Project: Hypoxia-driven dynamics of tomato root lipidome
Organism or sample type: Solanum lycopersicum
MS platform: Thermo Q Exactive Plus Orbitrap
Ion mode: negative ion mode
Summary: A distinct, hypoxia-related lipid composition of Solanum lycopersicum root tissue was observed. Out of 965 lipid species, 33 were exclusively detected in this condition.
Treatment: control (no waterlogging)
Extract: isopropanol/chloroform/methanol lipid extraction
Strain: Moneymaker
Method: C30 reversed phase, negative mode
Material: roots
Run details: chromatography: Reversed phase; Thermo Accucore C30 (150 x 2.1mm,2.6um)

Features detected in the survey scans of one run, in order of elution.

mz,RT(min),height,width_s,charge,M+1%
607.6040,30.05,4.9e4,139,-,-
453.4317,30.08,1.3e5,155,-,-
481.4629,30.08,1.2e5,151,1,40
128.0341,30.08,7.7e4,530,-,-
311.1690,30.08,7.7e4,163,-,-
519.1725,30.08,6.3e4,65,-,-
416.2278,30.11,2.2e5,322,-,-
187.1333,30.11,5.1e4,76,-,-
621.6195,30.13,4.9e4,52,-,-
113.0229,30.16,2.9e5,11,-,-
579.5725,30.16,5.3e4,118,-,-
112.9802,30.19,2.7e5,52,-,-
112.9977,30.19,8.6e4,32,-,-
295.1818,30.21,1.2e5,168,-,-
495.4787,30.21,1.1e5,154,-,-
300.9195,30.21,9.0e4,244,-,-
360.1935,30.21,8.9e4,436,-,-
523.5098,30.21,7.7e4,138,1,37
112.9809,30.24,2.5e5,15,-,-
200.8049,30.24,7.7e4,108,-,-
427.2855,30.27,6.4e4,262,-,-
131.0602,30.27,5.5e4,83,-,-
112.9459,30.29,2.4e5,48,-,-
467.4472,30.29,1.3e5,175,-,-
395.1663,30.29,1.3e5,157,-,-
194.8531,30.29,6.1e4,133,-,-
190.8552,30.29,5.7e4,29,-,-
183.8338,30.35,2.0e5,152,-,-
113.0238,30.35,2.0e5,6,-,-
203.7986,30.35,5.7e4,61,-,-
265.1481,30.35,5.5e4,78,-,-
422.1858,30.38,7.2e4,92,-,-
196.8108,30.40,1.3e5,77,-,-
177.8443,30.40,6.1e4,105,-,-
239.1288,30.46,9.1e4,515,-,-
386.2087,30.46,8.4e4,470,-,-
222.0439,30.46,5.8e4,74,-,-
325.1847,30.48,7.3e4,160,-,-
367.9067,30.51,2.5e5,240,-,-
359.1900,30.54,3.4e5,577,-,-
361.1871,30.54,1.1e5,546,1,27
160.8410,30.56,2.3e5,131,-,-
212.8453,30.56,8.4e4,18,-,-
371.2246,30.59,4.5e5,590,-,-
137.0233,30.59,2.4e5,849,-,-
181.8368,30.62,5.7e5,165,-,-
193.8150,30.62,3.1e5,108,-,-
113.0242,30.62,1.8e5,26,-,-
239.0672,30.62,1.2e5,631,-,-
369.1940,30.62,7.3e4,100,-,-
113.0230,30.64,3.1e5,24,-,-
397.3690,30.64,7.9e4,189,-,-
162.8381,30.67,2.1e5,121,-,-
112.9733,30.67,5.2e4,36,-,-
194.0817,30.70,3.9e5,770,-,-
341.2401,30.70,1.9e5,593,-,-
425.4004,30.70,9.6e4,194,-,-
241.7578,30.70,6.3e4,100,-,-
176.9125,30.73,1.6e5,6,-,-
125.0231,30.73,6.3e4,350,-,-
417.2298,30.73,5.1e4,157,-,-
152.0343,30.75,1.8e5,728,-,-
112.9804,30.81,2.4e5,24,-,-
222.8109,30.83,1.1e5,136,-,-
208.1419,30.83,6.0e4,73,-,-
233.1657,30.86,6.8e4,261,-,-
297.9248,30.86,5.1e4,103,-,-
198.8078,30.89,1.5e5,116,-,-
271.2281,30.89,6.5e4,426,-,-
218.8169,30.91,3.1e5,158,-,-
220.8139,30.91,3.0e5,163,-,-
163.1117,30.91,8.3e4,246,-,-
372.2270,30.91,7.4e4,220,-,-
112.9719,30.91,6.1e4,26,-,-
183.1020,30.91,5.0e4,66,-,-
112.9977,30.94,8.0e4,16,-,-
521.4367,30.94,5.9e4,157,-,-
384.2630,30.97,3.4e5,621,1,17
277.8214,30.99,1.8e5,147,-,-
180.0659,30.99,5.2e4,248,-,-
166.0501,31.02,7.1e4,301,-,-
112.9804,31.05,2.8e5,32,-,-
164.8352,31.10,6.5e4,115,-,-
112.9728,31.10,5.9e4,10,-,-
459.2910,31.13,6.6e4,218,1,37
259.8539,31.13,6.5e4,70,-,-
500.4389,31.13,5.7e4,398,-,-
275.8244,31.18,5.6e5,154,-,-
138.0185,31.18,4.8e5,789,-,-
119.9457,31.18,6.8e4,342,-,-
169.0498,31.18,6.1e4,146,-,-
112.9976,31.21,7.0e4,11,-,-
124.9901,31.24,1.4e5,627,-,-
139.0058,31.24,9.0e4,592,-,-
257.8568,31.26,9.4e4,136,-,-
212.8455,31.26,6.0e4,19,-,-
667.6238,31.26,5.9e4,96,-,-
112.9804,31.29,2.7e5,34,-,-
143.0339,31.29,1.1e5,1201,-,-
159.1017,31.29,7.0e4,548,-,-
